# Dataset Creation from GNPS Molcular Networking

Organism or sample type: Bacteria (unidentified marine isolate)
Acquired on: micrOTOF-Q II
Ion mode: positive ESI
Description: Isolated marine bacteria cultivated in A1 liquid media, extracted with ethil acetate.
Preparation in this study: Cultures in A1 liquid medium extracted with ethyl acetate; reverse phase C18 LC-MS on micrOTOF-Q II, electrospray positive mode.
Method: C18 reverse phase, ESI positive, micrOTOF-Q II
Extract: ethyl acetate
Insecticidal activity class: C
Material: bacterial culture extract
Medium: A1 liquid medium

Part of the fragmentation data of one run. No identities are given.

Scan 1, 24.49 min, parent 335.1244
```
335.129	100%
319.182	25%
285.137	9%
146.059	9%
320.178	8%
303.157	7%
264.172	6%
333.185	6%
290.216	5%
307.716	5%
```

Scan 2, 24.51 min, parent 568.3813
```
414.301	100%
291.232	52%
293.210	33%
336.269	31%
292.233	28%
393.195	28%
432.324	28%
107.045	27%
566.251	26%
566.427	26%
```

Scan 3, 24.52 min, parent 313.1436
```
91.050	100%
92.053	21%
121.027	11%
311.203	10%
149.027	8%
```

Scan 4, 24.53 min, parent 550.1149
```
532.096	100%
533.105	41%
550.112	31%
130.059	19%
373.245	13%
295.171	10%
374.221	10%
335.120	10%
336.114	9%
547.356	9%
```

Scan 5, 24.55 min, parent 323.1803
```
323.181	100%
321.182	16%
305.160	7%
103.045	7%
263.143	5%
303.214	5%
290.170	4%
307.167	4%
297.287	4%
116.059	4%
```

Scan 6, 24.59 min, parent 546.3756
```
291.225	100%
532.121	49%
544.376	24%
335.265	21%
491.282	20%
327.184	18%
403.225	17%
309.190	17%
395.223	16%
107.077	16%
```

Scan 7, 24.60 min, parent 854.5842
```
537.156	100%
838.557	95%
839.565	77%
826.561	73%
841.495	72%
646.379	66%
401.260	60%
815.429	60%
315.180	59%
730.780	59%
```

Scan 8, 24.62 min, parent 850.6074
```
850.598	100%
320.260	32%
362.192	32%
626.418	30%
532.221	28%
679.415	26%
326.287	26%
835.591	26%
495.331	25%
823.515	25%
```

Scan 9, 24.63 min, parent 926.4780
```
337.128	100%
879.468	83%
501.241	71%
687.869	67%
815.451	67%
364.104	66%
290.118	64%
428.111	64%
602.445	63%
894.459	61%
```

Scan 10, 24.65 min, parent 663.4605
```
343.223	100%
344.226	23%
384.250	21%
361.234	17%
385.253	6%
345.228	4%
362.240	4%
```

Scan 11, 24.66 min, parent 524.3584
```
291.229	100%
121.063	40%
522.326	34%
292.228	33%
491.314	30%
305.159	29%
91.050	28%
119.083	27%
353.210	27%
133.082	26%
```

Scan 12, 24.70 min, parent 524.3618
```
291.228	100%
292.232	63%
522.371	46%
317.247	36%
335.259	33%
91.047	31%
353.212	31%
309.178	29%
397.257	27%
473.276	27%
```

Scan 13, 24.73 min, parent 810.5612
```
810.555	100%
291.232	12%
794.523	9%
383.160	8%
262.267	8%
399.269	7%
300.106	7%
642.148	7%
297.214	7%
109.096	7%
```

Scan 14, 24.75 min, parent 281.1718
```
281.174	100%
279.181	8%
265.146	6%
143.046	5%
254.157	4%
262.227	4%
138.148	4%
95.080	4%
109.088	4%
147.066	4%
```

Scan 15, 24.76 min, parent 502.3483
```
291.226	100%
121.061	51%
105.069	39%
91.052	35%
133.086	33%
292.233	33%
500.398	31%
273.218	30%
103.054	30%
93.066	28%
```

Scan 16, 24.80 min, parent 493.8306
```
315.180	100%
460.233	46%
291.226	44%
331.202	44%
121.064	36%
492.327	31%
284.138	28%
316.180	28%
431.231	26%
130.040	26%
```

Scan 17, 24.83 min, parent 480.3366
```
291.234	100%
384.276	45%
91.048	39%
323.190	24%
287.168	22%
119.082	21%
387.158	18%
393.302	18%
297.167	17%
335.269	17%
```

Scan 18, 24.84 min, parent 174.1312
```
118.064	100%
117.057	51%
115.053	30%
106.064	25%
130.063	24%
132.079	23%
91.050	22%
119.070	19%
144.081	14%
103.053	14%
```

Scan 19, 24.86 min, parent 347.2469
```
132.080	100%
174.131	65%
118.063	65%
347.248	64%
144.080	32%
117.056	22%
145.087	21%
159.104	20%
158.097	18%
106.065	17%
```

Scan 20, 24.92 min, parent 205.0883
```
103.053	100%
95.084	44%
134.051	44%
108.075	39%
149.019	35%
132.073	32%
107.065	31%
120.045	31%
130.066	21%
131.066	15%
```

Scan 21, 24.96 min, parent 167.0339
```
106.064	100%
121.054	75%
125.102	63%
117.888	29%
```

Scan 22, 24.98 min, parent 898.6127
```
883.601	100%
291.227	94%
384.150	69%
343.131	67%
417.220	46%
721.762	40%
135.096	39%
884.597	37%
860.512	36%
400.287	35%
```

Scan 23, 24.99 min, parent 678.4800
```
678.477	100%
661.449	41%
662.453	18%
535.308	7%
663.463	6%
291.227	6%
335.255	5%
383.211	3%
504.301	2%
121.066	2%
```

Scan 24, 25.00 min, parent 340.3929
```
340.393	100%
301.144	13%
305.237	1%
338.273	1%
```

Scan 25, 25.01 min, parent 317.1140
```
288.194	100%
297.226	51%
121.091	49%
119.085	45%
287.691	45%
298.890	44%
105.062	42%
106.058	42%
155.087	41%
280.267	36%
```

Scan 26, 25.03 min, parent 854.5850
```
854.583	100%
838.565	88%
121.059	23%
839.571	20%
292.231	13%
837.557	13%
131.064	12%
291.226	12%
117.085	11%
840.541	11%
```

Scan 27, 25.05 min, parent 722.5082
```
722.505	100%
705.475	27%
706.485	12%
335.256	3%
707.499	3%
579.343	2%
291.233	2%
259.172	1%
336.266	1%
617.418	1%
```

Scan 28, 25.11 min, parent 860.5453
```
727.466	100%
313.282	34%
299.256	31%
770.715	25%
485.281	20%
317.155	18%
302.144	17%
301.121	16%
304.145	16%
673.286	16%
```

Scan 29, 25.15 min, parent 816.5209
```
816.521	100%
537.479	7%
730.399	7%
463.264	5%
319.224	5%
334.213	5%
372.236	4%
683.429	4%
414.065	4%
801.380	4%
```

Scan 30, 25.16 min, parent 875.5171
```
301.135	100%
452.299	83%
379.283	81%
359.062	79%
424.307	78%
692.293	78%
528.241	76%
419.392	73%
678.402	68%
862.232	67%
```

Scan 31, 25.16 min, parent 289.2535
```
91.051	100%
121.099	87%
271.230	69%
95.084	54%
106.061	53%
115.055	44%
109.096	41%
107.085	39%
168.089	36%
273.226	36%
```

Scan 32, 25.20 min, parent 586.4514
```
573.400	100%
569.424	55%
586.456	31%
447.262	29%
584.482	24%
301.141	20%
415.246	18%
291.245	15%
411.355	15%
307.174	14%
```

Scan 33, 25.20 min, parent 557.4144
```
557.414	100%
301.140	16%
308.035	3%
302.135	3%
279.158	3%
281.173	2%
105.064	2%
371.233	2%
555.298	2%
539.419	2%
```

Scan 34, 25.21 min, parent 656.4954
```
656.500	100%
439.351	58%
301.140	27%
639.480	23%
640.449	14%
379.199	13%
440.354	12%
367.209	9%
337.300	9%
356.186	9%
```

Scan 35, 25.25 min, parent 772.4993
```
772.489	100%
101.055	6%
686.366	4%
757.534	4%
419.228	3%
413.190	2%
687.406	2%
329.233	2%
274.098	2%
685.388	2%
```

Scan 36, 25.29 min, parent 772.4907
```
772.486	100%
101.061	5%
686.365	3%
685.387	3%
603.515	2%
687.385	1%
303.152	1%
435.205	1%
701.384	1%
469.528	1%
```

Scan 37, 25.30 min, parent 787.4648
```
787.462	100%
439.301	3%
423.327	3%
301.112	3%
342.186	2%
287.192	2%
347.208	2%
459.194	2%
371.079	2%
784.034	2%
```

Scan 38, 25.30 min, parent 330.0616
```
107.050	100%
267.229	39%
330.059	35%
311.220	22%
163.070	21%
297.181	20%
269.187	18%
315.177	18%
328.246	17%
312.208	17%
```

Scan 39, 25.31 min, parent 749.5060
```
291.226	100%
423.308	58%
323.178	51%
335.251	46%
309.198	42%
351.203	36%
338.089	35%
353.217	32%
731.463	32%
365.146	31%
```

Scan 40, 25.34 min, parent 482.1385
```
303.097	100%
257.112	64%
329.162	56%
271.121	55%
304.102	47%
362.144	26%
344.131	18%
311.157	16%
305.142	16%
343.128	15%
```

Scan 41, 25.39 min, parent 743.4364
```
743.437	100%
741.429	7%
338.101	2%
423.291	2%
618.314	2%
270.032	1%
551.509	1%
346.228	1%
409.163	1%
727.409	1%
```

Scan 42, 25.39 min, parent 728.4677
```
728.463	100%
725.514	14%
641.346	12%
726.510	8%
708.487	7%
642.354	4%
537.492	3%
724.521	2%
271.153	2%
463.257	2%
```

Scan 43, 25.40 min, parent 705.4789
```
705.486	100%
291.229	51%
565.519	46%
335.264	34%
317.247	34%
427.239	32%
353.214	28%
397.234	28%
573.383	27%
703.367	27%
```

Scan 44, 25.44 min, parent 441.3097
```
385.225	100%
439.406	54%
315.175	36%
324.074	32%
439.250	32%
424.336	29%
386.230	28%
348.224	24%
264.186	21%
266.187	17%
```

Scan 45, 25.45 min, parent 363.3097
```
361.219	100%
348.250	37%
321.169	35%
109.102	30%
331.211	26%
306.173	22%
349.240	22%
278.165	20%
344.225	20%
305.140	19%
```

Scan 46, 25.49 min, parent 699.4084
```
699.409	100%
423.312	20%
697.416	9%
424.310	3%
425.215	2%
289.124	1%
319.211	1%
639.409	1%
402.203	1%
640.421	1%
```

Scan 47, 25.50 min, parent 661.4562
```
291.232	100%
335.256	63%
317.243	46%
133.088	44%
535.320	32%
423.318	28%
659.470	26%
536.311	24%
273.231	23%
658.505	22%
```

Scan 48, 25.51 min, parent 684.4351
```
684.435	100%
597.325	16%
681.484	11%
682.495	7%
664.466	6%
598.332	5%
665.465	3%
287.140	3%
682.922	2%
331.171	2%
```

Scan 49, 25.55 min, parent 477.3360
```
459.318	100%
105.068	83%
460.321	54%
337.254	27%
106.070	23%
475.416	20%
319.241	19%
355.261	15%
458.308	12%
104.059	11%
```

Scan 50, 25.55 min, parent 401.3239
```
295.227	100%
277.219	69%
365.310	46%
399.335	30%
399.222	27%
263.243	24%
119.085	22%
345.182	20%
105.084	19%
95.072	19%
```

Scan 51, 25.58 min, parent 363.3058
```
361.233	100%
305.166	20%
321.212	12%
329.247	11%
111.034	10%
351.206	9%
263.140	8%
295.130	8%
324.304	8%
106.065	7%
```

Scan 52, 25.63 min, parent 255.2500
```
130.157	100%
144.078	10%
109.090	9%
103.049	9%
100.106	7%
92.046	7%
117.104	6%
128.056	6%
131.163	6%
111.039	6%
```

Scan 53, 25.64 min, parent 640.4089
```
640.409	100%
553.297	11%
620.435	10%
637.460	7%
554.308	6%
638.467	4%
364.136	4%
621.434	3%
375.198	2%
347.165	2%
```

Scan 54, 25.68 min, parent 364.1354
```
364.138	100%
96.076	26%
362.245	12%
334.132	5%
140.136	5%
349.267	5%
161.098	5%
261.130	5%
307.179	5%
105.070	5%
```

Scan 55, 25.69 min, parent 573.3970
```
291.237	100%
573.391	37%
301.142	29%
292.235	24%
133.084	24%
279.153	23%
447.268	17%
335.260	10%
555.300	9%
403.230	9%
```

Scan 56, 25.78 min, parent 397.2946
```
322.207	100%
395.371	98%
343.270	94%
308.010	91%
314.142	91%
277.198	89%
337.066	89%
381.181	89%
381.308	89%
126.047	83%
```

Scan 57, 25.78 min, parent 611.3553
```
611.354	100%
331.217	6%
609.377	3%
364.143	2%
361.202	2%
301.146	2%
311.130	2%
309.227	1%
316.185	1%
431.334	1%
```

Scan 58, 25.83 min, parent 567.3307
```
567.329	100%
565.322	5%
270.031	3%
423.324	2%
565.457	2%
390.220	1%
357.144	1%
318.140	1%
565.136	1%
549.342	1%
```

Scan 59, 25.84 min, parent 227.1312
```
141.066	100%
128.057	79%
114.088	61%
154.932	36%
104.055	35%
115.049	35%
117.066	33%
116.975	31%
144.077	30%
169.099	28%
```

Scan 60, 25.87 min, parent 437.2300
```
437.227	100%
381.167	29%
363.152	19%
364.157	10%
435.255	5%
403.251	5%
389.260	4%
301.147	3%
435.380	3%
382.172	3%
```

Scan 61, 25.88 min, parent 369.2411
```
121.067	100%
105.075	71%
91.057	53%
129.075	48%
103.051	45%
277.223	31%
93.061	25%
279.203	25%
352.200	20%
334.175	18%
```

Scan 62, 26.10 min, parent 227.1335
```
106.066	100%
103.053	83%
128.061	65%
105.082	44%
107.060	38%
116.109	36%
104.067	35%
100.073	34%
155.080	34%
122.059	32%
```

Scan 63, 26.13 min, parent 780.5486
```
780.545	100%
763.523	13%
764.521	13%
261.226	5%
765.506	4%
311.128	3%
262.216	3%
375.253	3%
467.337	2%
121.057	2%
```

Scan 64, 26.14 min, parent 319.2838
```
105.068	100%
133.097	71%
300.257	64%
317.192	43%
91.053	37%
131.092	34%
107.085	33%
144.093	31%
301.211	29%
265.194	24%
```

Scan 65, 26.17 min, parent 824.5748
```
824.576	100%
808.560	24%
807.527	21%
375.239	9%
261.220	8%
349.264	8%
305.252	6%
309.210	6%
676.124	6%
288.236	5%
```

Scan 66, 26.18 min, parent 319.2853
```
105.072	100%
133.100	92%
317.128	72%
118.071	55%
303.196	53%
302.171	44%
283.220	41%
103.051	37%
98.054	36%
278.968	31%
```

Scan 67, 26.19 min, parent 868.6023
```
555.214	100%
471.110	95%
853.498	86%
352.171	84%
502.145	84%
385.258	81%
262.210	79%
486.137	79%
799.469	78%
399.207	73%
```

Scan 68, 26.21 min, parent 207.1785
```
105.070	100%
91.050	60%
95.079	58%
106.071	53%
117.070	45%
99.088	43%
143.083	42%
122.854	9%
```

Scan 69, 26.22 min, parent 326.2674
```
121.068	100%
308.201	97%
127.151	89%
289.186	88%
307.204	81%
291.222	76%
91.048	74%
267.178	74%
95.045	71%
293.179	71%
```

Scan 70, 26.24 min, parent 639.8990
```
105.071	100%
331.223	89%
315.145	22%
106.074	20%
638.374	19%
332.224	18%
465.227	17%
620.434	16%
637.434	14%
421.211	13%
```

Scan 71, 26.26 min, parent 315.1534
```
315.155	100%
279.229	19%
297.213	12%
299.249	11%
261.224	7%
280.231	6%
107.079	6%
313.226	6%
125.039	4%
132.086	4%
```

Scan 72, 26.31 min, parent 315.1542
```
315.157	100%
299.255	13%
297.225	12%
313.205	6%
281.245	6%
105.064	5%
279.220	4%
117.072	3%
136.067	3%
277.203	3%
```

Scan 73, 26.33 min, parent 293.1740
```
121.031	100%
149.023	94%
150.026	13%
122.036	7%
111.041	4%
```

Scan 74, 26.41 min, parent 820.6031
```
820.597	100%
804.551	29%
423.302	25%
133.082	22%
807.557	20%
803.534	17%
397.252	17%
808.576	15%
338.106	14%
667.334	14%
```

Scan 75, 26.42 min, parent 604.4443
```
315.155	100%
587.407	19%
588.416	17%
293.170	15%
333.228	10%
291.232	10%
511.357	9%
91.048	7%
359.220	7%
335.261	7%
```

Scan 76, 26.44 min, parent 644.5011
```
631.437	100%
459.280	60%
305.239	23%
491.279	22%
261.218	20%
315.157	20%
460.273	15%
349.282	13%
627.456	8%
385.220	7%
```

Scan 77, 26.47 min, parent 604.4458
```
604.442	100%
587.415	85%
588.416	33%
447.266	30%
305.247	18%
315.163	13%
589.417	12%
121.066	11%
349.262	10%
291.226	9%
```

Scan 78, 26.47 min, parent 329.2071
```
329.206	100%
117.068	63%
269.194	62%
105.076	53%
293.221	52%
311.236	52%
309.216	37%
145.061	26%
313.283	23%
312.239	21%
```

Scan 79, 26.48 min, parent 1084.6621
```
1084.660	100%
105.070	24%
133.085	14%
329.209	9%
375.246	8%
330.193	6%
354.132	5%
132.066	5%
348.849	5%
668.406	5%
```

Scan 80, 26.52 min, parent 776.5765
```
776.577	100%
759.540	27%
760.542	16%
763.532	8%
301.271	7%
604.542	7%
591.349	7%
566.260	5%
389.271	4%
391.263	4%
```

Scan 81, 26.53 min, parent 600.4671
```
587.414	100%
415.254	87%
321.241	71%
305.246	32%
600.469	32%
301.142	31%
416.254	25%
133.085	19%
322.237	18%
583.451	13%
```

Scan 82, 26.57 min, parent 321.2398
```
321.236	100%
319.200	9%
105.070	7%
91.047	4%
287.237	3%
305.252	3%
313.721	3%
115.056	3%
279.191	2%
118.069	2%
```

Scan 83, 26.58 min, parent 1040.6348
```
1040.629	100%
105.067	40%
745.435	15%
133.085	11%
106.065	10%
743.445	8%
748.391	7%
744.439	7%
329.181	7%
343.236	7%
```

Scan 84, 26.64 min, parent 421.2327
```
419.278	100%
421.238	48%
368.186	6%
365.166	5%
383.227	5%
366.302	5%
271.102	4%
367.304	4%
```

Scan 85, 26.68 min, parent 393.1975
```
377.322	100%
132.081	32%
118.068	30%
174.131	23%
378.327	12%
133.084	12%
145.086	10%
105.067	10%
117.059	9%
144.079	7%
```

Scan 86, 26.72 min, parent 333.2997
```
331.219	100%
130.039	19%
117.074	17%
299.198	16%
91.048	13%
313.234	12%
303.143	12%
141.072	12%
145.096	12%
261.160	11%
```

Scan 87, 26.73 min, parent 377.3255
```
346.236	100%
375.253	87%
331.216	63%
347.239	26%
332.220	19%
361.226	18%
315.178	18%
118.062	14%
106.070	14%
301.173	13%
```

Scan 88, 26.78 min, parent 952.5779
```
105.066	100%
330.184	62%
415.243	55%
347.139	40%
473.286	31%
820.537	28%
291.198	26%
524.856	26%
569.363	26%
616.329	26%
```

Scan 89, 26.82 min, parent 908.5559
```
105.073	100%
133.076	76%
400.142	61%
613.163	59%
113.055	56%
398.238	54%
353.222	53%
477.283	53%
863.418	53%
411.285	51%
```

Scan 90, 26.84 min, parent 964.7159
```
964.726	100%
600.470	43%
117.084	41%
323.246	41%
343.236	41%
681.255	34%
423.311	33%
293.212	33%
694.681	33%
456.320	31%
```

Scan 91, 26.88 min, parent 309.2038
```
309.205	100%
267.151	8%
275.224	7%
107.075	5%
115.053	5%
307.194	4%
293.191	4%
92.055	4%
281.178	4%
290.181	3%
```

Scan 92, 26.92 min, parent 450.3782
```
145.123	100%
448.395	36%
331.217	17%
273.207	11%
322.267	11%
376.076	10%
350.281	9%
431.262	9%
263.125	9%
433.354	8%
```

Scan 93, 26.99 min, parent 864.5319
```
425.213	100%
465.266	29%
426.217	24%
848.530	24%
147.080	21%
463.250	21%
690.365	21%
568.501	20%
360.164	20%
281.105	19%
```

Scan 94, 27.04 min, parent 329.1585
```
311.244	100%
327.216	90%
300.161	86%
309.213	61%
267.185	53%
111.008	50%
293.236	43%
115.046	41%
132.045	41%
125.097	39%
```

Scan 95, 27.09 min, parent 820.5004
```
105.072	100%
423.303	63%
700.401	45%
699.411	40%
804.469	25%
478.278	20%
596.335	20%
359.088	19%
425.219	16%
319.169	15%
```

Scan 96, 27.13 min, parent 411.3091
```
361.234	100%
369.227	63%
371.160	44%
121.063	42%
378.310	42%
370.214	41%
391.218	40%
376.234	40%
394.343	37%
367.222	37%
```

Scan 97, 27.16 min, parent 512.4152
```
495.388	100%
327.206	45%
496.383	25%
301.275	22%
359.200	17%
499.368	15%
512.416	14%
291.234	13%
133.089	10%
451.360	9%
```

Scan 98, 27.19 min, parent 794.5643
```
794.563	100%
423.304	12%
702.481	12%
605.532	9%
778.534	7%
291.221	6%
273.226	6%
555.380	5%
121.062	5%
335.247	5%
```

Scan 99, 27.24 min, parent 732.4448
```
105.069	100%
611.357	79%
732.445	66%
715.423	45%
507.292	39%
612.360	25%
716.415	21%
508.294	14%
389.264	13%
345.233	12%
```

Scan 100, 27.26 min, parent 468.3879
```
451.360	100%
283.173	47%
452.363	26%
466.445	20%
133.084	9%
407.338	8%
363.307	8%
301.268	7%
291.237	7%
364.317	6%
```
